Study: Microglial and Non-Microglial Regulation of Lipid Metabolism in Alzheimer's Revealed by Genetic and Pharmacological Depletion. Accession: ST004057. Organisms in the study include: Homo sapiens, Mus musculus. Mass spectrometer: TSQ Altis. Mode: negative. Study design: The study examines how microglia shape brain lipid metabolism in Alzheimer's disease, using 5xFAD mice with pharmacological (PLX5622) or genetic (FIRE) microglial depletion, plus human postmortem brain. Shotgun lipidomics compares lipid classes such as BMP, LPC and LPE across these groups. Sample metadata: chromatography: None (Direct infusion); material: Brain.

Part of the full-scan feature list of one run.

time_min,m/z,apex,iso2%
0.04,963.4,7.7e3,-
0.05,914.3,1.6e4,-
0.07,847.6,2.7e4,-
0.07,683.6,1.4e4,-
0.07,968.9,1.3e4,-
0.07,961.2,1.1e4,-
0.07,954.1,9.7e3,-
0.08,702.9,5.7e4,-
0.08,662.9,5.6e4,-
0.08,730.7,4.9e4,-
0.08,638.9,4.0e4,-
0.08,771.2,3.6e4,-
0.08,823.5,3.1e4,-
0.08,936.6,3.0e4,-
0.08,658.1,2.3e4,-
0.08,690.5,2.1e4,-
0.08,880.5,2.1e4,-
0.08,668.1,1.9e4,-
0.08,603.3,1.7e4,-
0.08,927.5,1.6e4,-
0.08,946.9,1.1e4,-
0.09,860.6,7.3e4,-
0.09,780.6,4.7e4,-
0.09,888.7,4.0e4,-
0.09,878.7,4.0e4,-
0.09,889.7,3.7e4,-
0.09,625.2,3.5e4,-
0.09,868.5,3.3e4,-
0.09,885.7,3.3e4,-
0.09,854.4,3.3e4,-
0.09,671.7,2.8e4,-
0.09,670.0,2.6e4,-
0.09,799.5,2.5e4,-
0.09,758.4,2.5e4,-
0.09,626.3,2.4e4,-
0.09,896.7,2.1e4,-
0.09,894.5,2.1e4,-
0.09,802.5,2.1e4,-
0.09,892.5,1.8e4,-
0.09,858.4,1.8e4,-
0.09,734.6,1.8e4,-
0.09,923.0,1.7e4,-
0.09,883.5,1.6e4,-
0.11,795.5,1.9e5,-
0.11,806.5,6.9e4,-
0.11,788.5,6.8e4,-
0.11,885.5,4.5e4,-
0.11,890.6,4.2e4,-
0.11,682.8,3.5e4,-
0.11,718.0,3.0e4,-
0.11,918.6,2.7e4,-
0.11,783.4,2.6e4,-
0.11,707.1,2.2e4,-
0.11,908.1,2.1e4,-
0.11,754.0,1.7e4,-
0.11,899.4,1.6e4,-
0.11,872.4,1.6e4,-
0.11,932.4,1.4e4,-
0.11,990.0,4.7e3,-
0.12,775.6,6.4e4,-
0.12,711.6,2.7e4,-
0.13,764.1,2.6e4,-
0.15,678.5,1.6e5,-
0.15,679.5,1.1e5,-
0.15,743.5,4.4e4,-
0.15,732.9,3.6e4,-
0.15,797.7,3.2e4,-
0.15,773.4,2.5e4,-
0.15,671.1,2.3e4,-
0.15,978.5,1.4e4,-
0.15,881.0,9.3e3,-
0.16,810.5,4.9e4,-
0.16,614.6,3.0e4,-
0.16,868.5,2.8e4,-
0.16,825.6,2.8e4,-
0.16,923.8,2.6e4,-
0.16,613.7,2.5e4,-
0.16,902.8,2.2e4,-
0.16,642.5,2.1e4,-
0.16,958.1,2.0e4,-
0.16,854.3,1.9e4,-
0.16,828.1,1.6e4,-
0.16,986.3,1.6e4,-
0.16,917.7,1.5e4,-
0.17,662.9,4.1e4,-
0.17,646.8,3.7e4,-
0.17,829.7,3.1e4,-
0.17,616.2,2.6e4,-
0.17,625.2,2.4e4,-
0.17,703.5,2.1e4,-
0.17,801.9,1.5e4,-
0.17,970.4,1.5e4,-
0.17,817.2,1.4e4,-
0.17,867.1,1.3e4,-
0.17,882.0,1.2e4,-
0.17,713.7,7.3e3,-
0.17,994.1,6.5e3,-
0.19,638.2,1.0e4,-
0.19,897.2,1.0e4,-
0.20,856.5,3.9e4,-
0.20,898.2,3.7e4,-
0.20,807.4,3.7e4,-
0.20,949.3,3.4e4,-
0.20,855.8,3.1e4,-
0.20,892.1,2.9e4,-
0.20,921.0,2.8e4,-
0.20,952.9,2.8e4,-
0.20,884.6,2.6e4,-
0.20,867.8,2.6e4,-
0.20,953.5,2.6e4,-
0.20,815.1,2.6e4,-
0.20,902.3,2.5e4,-
0.20,940.4,2.5e4,-
0.20,886.9,2.5e4,-
0.20,870.7,2.5e4,-
0.20,882.5,2.4e4,-
0.20,968.7,2.4e4,-
0.20,812.8,2.3e4,-
0.20,998.5,2.2e4,-
0.20,762.1,2.2e4,-
0.20,859.9,2.2e4,-
0.20,911.2,2.1e4,-
0.20,910.6,2.1e4,-
0.20,894.5,2.0e4,-
0.20,926.6,1.8e4,-
0.20,815.8,1.8e4,-
0.20,900.7,1.8e4,-
0.20,965.2,1.6e4,-
0.20,961.5,1.6e4,-
0.20,985.3,1.6e4,-
0.20,864.2,1.6e4,-
0.20,855.1,1.6e4,-
0.20,980.2,1.5e4,-
0.20,803.9,1.4e4,-
0.20,966.8,1.4e4,-
0.20,981.6,1.3e4,-
0.20,913.9,1.2e4,-
0.20,632.3,1.2e4,-
0.20,841.4,1.1e4,-
0.20,944.9,9.5e3,-
0.20,990.5,9.1e3,-
0.21,682.7,5.7e4,-
0.21,603.1,5.2e4,-
0.21,804.4,5.2e4,-
0.21,669.9,4.5e4,-
0.21,621.1,4.5e4,-
0.21,605.0,4.3e4,-
0.21,608.6,4.3e4,-
0.21,644.9,4.2e4,-
0.21,640.8,3.9e4,-
0.21,638.7,3.2e4,-
0.21,934.9,3.2e4,-
0.21,718.2,3.1e4,-
0.21,660.6,3.0e4,-
0.21,743.0,2.9e4,-
0.21,674.6,2.9e4,-
0.21,757.7,2.7e4,-
0.21,812.5,2.7e4,-
0.21,640.0,2.7e4,-
0.21,875.7,2.6e4,-
0.21,800.1,2.6e4,-
0.21,673.5,2.6e4,-
0.21,692.7,2.6e4,-
0.21,802.5,2.6e4,-
0.21,666.0,2.6e4,-
0.21,818.7,2.5e4,-
0.21,875.3,2.3e4,-
0.21,625.8,2.3e4,-
0.21,896.6,2.2e4,-
0.21,931.5,2.2e4,-
0.21,683.4,2.2e4,-
0.21,653.8,2.2e4,-
0.21,945.7,2.1e4,-
0.21,732.2,2.1e4,-
0.21,908.6,2.1e4,-
0.21,827.4,2.0e4,-
0.21,821.2,2.0e4,-
0.21,869.9,1.8e4,-
0.21,630.1,1.7e4,-
0.21,771.6,1.7e4,-
0.21,701.8,1.6e4,-
0.21,918.3,1.6e4,-
0.21,917.4,1.4e4,-
0.21,992.8,7.9e3,-
0.23,790.5,6.2e5,12
0.23,788.6,1.1e5,-
0.23,601.4,4.6e4,-
0.23,942.7,4.1e4,-
0.23,956.7,3.6e4,-
0.23,937.4,2.9e4,-
0.23,777.0,2.8e4,-
0.23,667.9,2.8e4,-
0.23,924.1,2.8e4,-
0.23,619.8,2.7e4,-
0.23,984.7,2.7e4,-
0.23,787.6,2.7e4,-
0.23,629.5,2.5e4,-
0.23,764.2,2.5e4,-
0.23,940.8,2.5e4,-
0.23,974.4,2.4e4,-
0.23,659.9,2.2e4,-
0.23,607.9,2.0e4,-
0.23,921.7,2.0e4,-
0.23,645.2,2.0e4,-
0.23,939.1,2.0e4,-
0.23,966.4,1.9e4,-
0.23,963.8,1.8e4,-
0.23,901.3,1.7e4,-
0.23,907.4,1.6e4,-
0.23,644.3,1.4e4,-
0.23,933.1,1.4e4,-
0.23,916.8,1.1e4,-
0.23,994.8,1.0e4,-
0.23,991.2,7.9e3,-
0.24,720.6,6.0e4,-
0.24,779.7,5.3e4,-
0.24,680.6,4.9e4,-
0.24,685.2,4.6e4,-
0.24,706.8,4.3e4,-
0.24,777.6,4.3e4,-
0.24,695.3,4.1e4,-
0.24,654.3,4.1e4,-
0.24,666.9,3.8e4,-
0.24,765.1,3.8e4,-
0.24,633.0,3.7e4,-
0.24,861.9,3.4e4,-
0.24,690.4,3.2e4,-
0.24,651.0,3.1e4,-
0.24,606.4,3.0e4,-
0.24,715.6,3.0e4,-
0.24,659.2,2.9e4,-
0.24,734.0,2.8e4,-
0.24,756.0,2.7e4,-
0.24,892.7,2.4e4,-
0.24,753.3,2.4e4,-
0.24,700.0,2.1e4,-
0.24,628.0,1.9e4,-
0.24,954.5,1.9e4,-
0.24,636.0,1.8e4,-
0.24,631.4,1.8e4,-
0.24,979.4,1.5e4,-
0.24,928.5,1.2e4,-
0.25,691.4,3.7e4,-
0.25,616.6,2.2e4,-
0.25,639.3,2.2e4,-
0.25,622.0,1.2e4,-
0.28,682.3,2.9e4,-
0.28,725.5,2.5e4,-
0.28,714.3,1.9e4,-
0.31,951.4,2.8e4,-
0.31,923.9,2.8e4,-
0.31,902.9,2.8e4,-
0.31,929.3,2.0e4,-
0.31,983.6,1.7e4,-
0.31,950.5,1.4e4,-
0.31,994.8,1.3e4,-
0.32,718.4,7.4e4,-
0.32,681.3,5.4e4,-
0.32,841.4,4.6e4,-
0.32,610.2,3.5e4,-
0.32,711.8,2.8e4,-
0.32,907.4,2.7e4,-
0.32,882.1,2.6e4,-
0.32,944.5,2.5e4,-
0.32,979.4,2.5e4,-
0.32,904.7,2.5e4,-
0.32,859.7,2.3e4,-
0.32,972.6,2.2e4,-
0.32,846.5,2.2e4,-
0.32,974.9,2.1e4,-
0.32,898.8,1.9e4,-
0.32,992.8,1.9e4,-
0.32,971.9,1.8e4,-
0.32,899.7,1.8e4,-
0.32,977.2,1.4e4,-
0.32,991.8,1.1e4,-
0.33,834.5,8.6e5,14
0.33,773.3,8.2e4,-
0.33,715.2,5.4e4,-
0.33,733.5,4.9e4,-
0.33,632.6,4.8e4,-
0.33,638.9,4.6e4,-
0.33,810.0,4.3e4,-
0.33,785.1,4.2e4,-
0.33,857.0,4.0e4,-
0.33,816.2,4.0e4,-
0.33,887.7,3.7e4,-
0.33,966.6,3.7e4,-
0.33,849.8,3.7e4,-
0.33,622.6,3.7e4,-
0.33,954.9,3.6e4,-
0.33,817.4,3.4e4,-
0.33,829.4,3.4e4,-
0.33,611.5,3.3e4,-
0.33,647.9,3.2e4,-
0.33,695.7,3.2e4,-
0.33,663.1,3.1e4,-
0.33,866.0,3.1e4,-
0.33,676.0,3.0e4,-
0.33,644.3,2.8e4,-
0.33,610.7,2.8e4,-
0.33,861.4,2.5e4,-
0.33,980.8,2.5e4,-
0.33,798.9,2.2e4,-
0.33,673.5,2.2e4,-
0.33,997.2,2.2e4,-
0.33,910.8,1.9e4,-
0.33,935.2,1.7e4,-
0.33,916.2,1.6e4,-
0.33,921.8,1.3e4,-
0.33,982.2,1.2e4,-
0.33,939.8,9.6e3,-
0.35,744.5,1.2e5,-
0.35,693.4,9.6e4,-
0.35,783.5,6.7e4,-
0.35,812.9,5.5e4,-
0.35,823.6,4.4e4,-
0.35,839.0,4.1e4,-
0.35,676.3,3.7e4,-
0.35,735.0,3.7e4,-
0.35,695.2,3.6e4,-
0.35,890.2,3.5e4,-
0.35,804.0,3.4e4,-
0.35,973.4,3.4e4,-
0.35,650.2,3.4e4,-
0.35,646.1,3.2e4,-
0.35,715.4,3.1e4,-
0.35,883.6,3.0e4,-
0.35,621.8,2.9e4,-
0.35,800.2,2.7e4,-
0.35,948.4,2.5e4,-
0.35,873.2,2.3e4,-
0.35,849.0,2.3e4,-
0.35,987.2,2.0e4,-
0.35,956.6,2.0e4,-
0.35,932.3,1.9e4,-
0.36,685.8,7.6e4,-
0.36,756.6,7.2e4,-
0.36,755.5,5.8e4,-
0.36,706.1,4.8e4,-
0.36,740.0,4.6e4,-
0.36,697.1,4.4e4,-
0.36,741.6,3.5e4,-
0.36,830.2,3.4e4,-
0.36,655.9,3.4e4,-
0.36,690.2,3.3e4,-
0.36,989.3,2.8e4,-
0.36,642.4,2.7e4,-
0.36,649.3,2.5e4,-
0.37,762.5,3.8e5,-
0.37,778.5,2.4e5,-
0.37,760.4,7.5e4,-
0.37,798.5,7.0e4,-
0.37,844.3,5.9e4,-
0.37,755.9,5.4e4,-
0.37,651.0,5.2e4,-
0.37,702.4,5.1e4,-
0.37,668.8,4.7e4,-
0.37,717.9,4.0e4,-
0.37,802.4,3.7e4,-
0.37,697.9,3.6e4,-
0.37,638.2,3.4e4,-
0.37,846.2,3.3e4,-
0.37,897.2,3.2e4,-
0.37,666.7,2.6e4,-
0.37,937.4,2.5e4,-
0.37,933.3,2.4e4,-
0.37,973.8,2.3e4,-
0.37,975.9,2.2e4,-
0.37,969.8,2.0e4,-
0.37,963.3,1.7e4,-
0.37,999.5,1.6e4,-
0.39,716.5,1.3e5,-
0.39,745.5,8.2e4,-
0.39,736.7,5.1e4,-
0.39,863.1,4.3e4,-
0.39,803.3,3.9e4,-
0.39,992.3,3.3e4,-
0.39,662.6,3.1e4,-
0.39,606.4,3.0e4,-
0.39,959.9,2.9e4,-
0.39,939.4,2.4e4,-
0.39,953.6,2.3e4,-
0.39,984.3,2.2e4,-
0.39,964.4,1.9e4,-
0.39,607.9,1.8e4,-
0.39,983.2,1.4e4,-
0.40,700.5,1.5e5,-
0.40,777.6,9.0e4,-
0.40,758.5,6.0e4,-
0.40,683.7,5.2e4,-
0.40,629.5,5.1e4,-
0.40,658.2,5.1e4,-
0.40,621.0,4.7e4,-
0.40,771.5,4.6e4,-
0.40,619.5,4.5e4,-
0.40,732.6,4.4e4,-
0.40,647.1,4.2e4,-
0.40,698.8,4.2e4,-
0.40,904.4,4.0e4,-
